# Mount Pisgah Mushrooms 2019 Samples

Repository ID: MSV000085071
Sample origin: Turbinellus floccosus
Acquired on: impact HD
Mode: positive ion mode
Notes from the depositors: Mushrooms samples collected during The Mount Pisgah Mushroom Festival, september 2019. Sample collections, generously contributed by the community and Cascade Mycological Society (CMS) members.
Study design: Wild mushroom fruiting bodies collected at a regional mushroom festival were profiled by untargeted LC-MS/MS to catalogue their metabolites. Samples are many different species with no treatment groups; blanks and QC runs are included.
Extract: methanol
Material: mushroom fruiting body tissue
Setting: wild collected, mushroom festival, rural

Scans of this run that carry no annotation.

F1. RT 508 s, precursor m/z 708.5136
[551.3264,1000]; [607.3907,903]; [495.2616,838]; [663.4547,753]; [552.3297,401]; [608.3938,389]; [664.4562,380]; [496.2658,293]; [439.1965,134]; [665.4619,94]; [609.3982,64]; [553.3333,61]; [708.5185,42]; [497.2697,37]; [440.1964,29]; [176.0460,22]

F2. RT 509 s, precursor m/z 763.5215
[101.0426,1000]; [760.6107,590]; [761.6146,399]; [498.3719,296]; [236.1331,162]; [499.3797,70]; [104.0788,57]; [480.3614,55]; [176.0442,44]; [102.0438,43]; [760.4807,37]; [185.0572,34]; [663.4443,28]; [347.8721,27]; [99.0664,25]; [144.0777,24]; [381.9682,24]

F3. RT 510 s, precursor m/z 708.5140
[495.2627,1000]; [551.3267,1000]; [607.3911,936]; [663.4545,747]; [608.3942,473]; [552.3314,431]; [664.4569,379]; [496.2662,278]; [439.1986,166]; [609.3984,110]; [665.4641,89]; [553.3334,77]; [497.2692,57]; [440.1978,39]

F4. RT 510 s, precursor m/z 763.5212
[101.0429,1000]; [760.6135,649]; [761.6187,466]; [498.3726,325]; [499.3806,102]; [480.3651,92]; [102.0434,90]; [236.1334,65]; [162.0252,40]; [176.0089,39]; [607.4018,38]; [242.9214,36]; [663.4708,36]; [761.4498,33]; [104.0791,32]; [102.0982,32]; [150.0842,32]; [500.3750,31]

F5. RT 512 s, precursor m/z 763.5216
[760.6130,1000]; [101.0421,633]; [761.6196,616]; [498.3735,462]; [499.3794,221]; [480.3577,173]; [236.1327,164]; [176.0414,65]; [184.9586,54]; [216.9051,52]; [537.4015,51]; [483.2254,49]; [760.5345,46]

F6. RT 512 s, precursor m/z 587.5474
[587.5482,1000]; [133.9924,53]; [162.0263,40]; [184.9616,39]; [584.2717,28]; [176.0443,27]; [90.9477,25]; [202.0286,24]; [282.2664,21]; [362.9617,21]; [174.9762,20]; [210.0368,20]; [212.9938,20]; [197.0560,20]; [217.0656,20]; [324.0341,19]

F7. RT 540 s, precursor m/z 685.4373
[685.4388,1000]; [683.4345,768]; [176.0438,157]; [184.9578,81]; [162.0260,76]; [158.9438,75]; [175.0127,70]; [161.9954,61]; [133.9919,56]; [190.0246,52]; [218.9011,50]; [210.0322,50]; [287.0835,50]; [192.9925,49]; [465.1836,48]; [172.0126,44]; [191.0649,44]

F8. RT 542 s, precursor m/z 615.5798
[615.5811,1000]; [176.0459,76]; [162.0260,24]; [613.3397,24]; [324.9813,20]; [134.9784,19]; [176.0091,19]; [341.1888,19]; [248.0773,19]; [184.9615,19]

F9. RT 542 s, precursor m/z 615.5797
[615.5802,1000]; [133.9922,53]; [176.0458,41]; [184.9586,36]; [341.1960,34]; [242.9213,32]; [613.3448,29]; [80.9146,19]; [297.1533,19]; [176.0115,19]; [613.4162,19]; [205.0501,18]; [342.2288,18]; [415.0078,16]; [200.9614,16]; [123.0152,15]

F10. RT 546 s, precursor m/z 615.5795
[615.5799,1000]; [176.0449,98]; [613.3404,40]; [162.0262,36]; [184.9594,36]; [226.9329,36]; [133.9948,32]; [338.0499,25]; [252.9497,21]; [479.2303,19]; [273.0290,19]

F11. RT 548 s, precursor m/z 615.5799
[615.5782,1000]; [176.0453,73]; [226.9365,52]; [242.9250,35]; [133.9952,31]; [176.0055,28]; [216.9035,27]; [162.0318,26]; [613.3489,25]; [373.2426,25]; [218.0627,23]; [501.1951,23]; [613.4725,22]; [161.9909,22]; [184.9627,21]; [175.0144,20]; [559.3404,20]

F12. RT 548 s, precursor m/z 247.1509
[124.0608,1000]; [148.0637,191]; [107.0328,136]; [118.9478,58]; [189.0903,56]; [125.0692,46]; [175.0763,46]

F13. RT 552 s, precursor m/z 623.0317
[623.0319,1000]; [540.0037,907]; [558.0130,334]; [477.9861,317]; [393.9630,214]; [455.9802,174]; [475.9883,162]; [415.9712,136]; [413.9711,134]; [541.0066,127]; [331.9427,121]; [478.9876,82]; [351.9496,68]; [226.9351,68]; [290.9149,55]; [289.9294,50]; [292.9081,49]

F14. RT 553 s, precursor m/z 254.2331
[212.2193,1000]; [254.2336,167]; [213.2219,132]; [97.0725,111]; [83.0537,95]; [210.2036,75]; [184.9629,73]; [98.0685,72]; [107.0538,68]; [69.0370,67]; [123.0919,63]; [173.0656,62]; [72.0500,56]; [128.1168,56]; [95.0582,52]; [109.0742,46]; [142.1373,46]; [137.1120,45]

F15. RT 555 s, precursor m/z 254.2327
[212.2194,1000]; [213.2243,128]; [254.2319,109]; [210.2032,77]; [69.0366,51]; [193.1739,50]; [140.1202,47]; [121.0770,45]; [109.0748,45]; [137.1075,43]; [83.0539,42]; [213.0952,42]; [81.0401,41]; [95.0562,40]; [214.0877,39]; [170.1676,35]; [123.0864,34]; [216.1282,34]

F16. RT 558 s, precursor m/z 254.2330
[212.2186,1000]; [83.0550,104]; [109.0722,78]; [97.0726,76]; [123.0960,71]; [95.0551,66]; [213.2206,62]; [96.0603,59]; [112.0854,54]

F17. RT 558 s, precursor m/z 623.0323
[540.0034,1000]; [623.0315,996]; [477.9859,358]; [558.0164,340]; [393.9635,242]; [455.9823,144]; [475.9890,142]; [413.9730,133]; [541.0079,130]; [415.9678,114]; [331.9432,93]; [351.9518,86]; [457.9745,65]; [289.9317,59]; [559.0191,50]; [329.9503,49]; [269.9211,48]; [274.9185,44]

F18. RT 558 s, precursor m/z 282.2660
[240.2528,1000]; [282.2663,222]; [83.0535,140]; [241.2554,129]; [98.0737,99]; [228.8825,78]; [202.8506,72]; [215.8711,69]; [208.8659,69]; [104.0768,66]; [126.1021,64]; [86.0667,63]; [192.8610,62]; [210.8626,62]; [238.8622,56]; [81.0423,52]

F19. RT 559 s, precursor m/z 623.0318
[623.0318,1000]; [540.0045,851]; [477.9855,315]; [558.0157,220]; [475.9877,164]; [393.9637,156]; [455.9860,126]; [413.9705,108]; [415.9663,106]; [331.9461,106]; [351.9501,86]; [541.0065,69]; [457.9823,58]; [559.0175,45]; [333.9391,44]; [289.9295,43]; [478.9826,42]; [373.9588,41]

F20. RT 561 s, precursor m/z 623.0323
[623.0318,1000]; [540.0040,770]; [477.9860,293]; [558.0148,243]; [475.9913,180]; [393.9636,172]; [455.9790,136]; [413.9702,124]; [415.9679,114]; [331.9420,103]; [541.0115,76]; [351.9494,69]; [289.9297,56]; [457.9801,43]; [269.9217,41]; [478.9865,37]

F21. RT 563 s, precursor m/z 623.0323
[623.0316,1000]; [540.0040,827]; [477.9837,315]; [558.0141,297]; [455.9818,145]; [393.9630,124]; [413.9685,123]; [415.9640,114]; [475.9888,111]; [351.9496,78]; [331.9412,63]; [541.0071,62]; [289.9285,48]; [373.9525,41]; [333.9373,36]

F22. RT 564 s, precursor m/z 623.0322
[623.0318,1000]; [540.0029,934]; [477.9854,376]; [558.0141,334]; [455.9823,230]; [475.9891,220]; [393.9633,206]; [413.9700,144]; [415.9658,141]; [541.0062,114]; [331.9432,94]; [351.9518,82]; [289.9290,80]; [457.9773,74]; [290.9143,49]; [353.9468,46]; [333.9365,45]; [478.9827,45]

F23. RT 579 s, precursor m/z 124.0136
[99.9199,1000]; [72.9052,792]; [81.9066,470]; [80.0175,463]; [124.0135,459]; [90.9176,407]; [78.0023,395]; [117.9318,254]; [109.9159,214]; [96.0147,152]; [103.0268,59]; [100.9162,55]; [115.9170,52]; [81.0232,47]

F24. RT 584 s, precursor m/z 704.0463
[644.0106,1000]; [645.0138,147]; [622.0262,113]; [458.8559,27]; [520.2419,27]

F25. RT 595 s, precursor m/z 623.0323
[623.0319,1000]; [540.0037,889]; [477.9857,337]; [558.0148,324]; [393.9632,223]; [475.9904,185]; [455.9824,169]; [413.9697,150]; [415.9645,123]; [331.9434,120]; [541.0072,95]; [351.9513,92]; [457.9781,61]; [289.9299,57]; [478.9863,43]; [329.9495,42]; [291.9261,42]; [353.9471,39]

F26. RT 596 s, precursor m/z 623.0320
[623.0318,1000]; [540.0034,815]; [477.9848,330]; [558.0153,291]; [475.9882,180]; [393.9633,174]; [455.9803,151]; [415.9667,112]; [413.9701,109]; [541.0069,105]; [331.9432,73]; [351.9505,68]; [289.9295,56]; [457.9771,50]; [269.9218,45]; [478.9857,41]; [333.9414,39]; [559.0190,37]

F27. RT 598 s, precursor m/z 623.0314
[623.0313,1000]; [540.0035,896]; [477.9841,357]; [558.0148,309]; [393.9622,211]; [475.9883,211]; [455.9828,168]; [415.9659,157]; [413.9690,146]; [331.9434,112]; [541.0056,98]; [289.9300,71]; [351.9513,67]; [269.9227,51]; [457.9752,47]; [287.9333,43]; [373.9532,41]; [333.9414,40]

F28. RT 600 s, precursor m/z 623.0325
[623.0320,1000]; [540.0031,803]; [477.9846,326]; [558.0153,263]; [393.9640,175]; [475.9880,171]; [455.9817,165]; [413.9702,120]; [541.0082,107]; [415.9646,104]; [331.9431,91]; [351.9503,67]; [457.9791,50]; [289.9303,48]; [478.9842,45]

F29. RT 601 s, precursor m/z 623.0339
[623.0341,1000]; [540.0045,869]; [558.0159,281]; [477.9877,280]; [455.9845,178]; [475.9922,171]; [393.9642,154]; [331.9420,105]; [413.9725,102]; [415.9661,100]; [541.0050,84]; [351.9522,68]; [457.9799,50]; [289.9319,46]; [478.9838,41]; [353.9477,41]
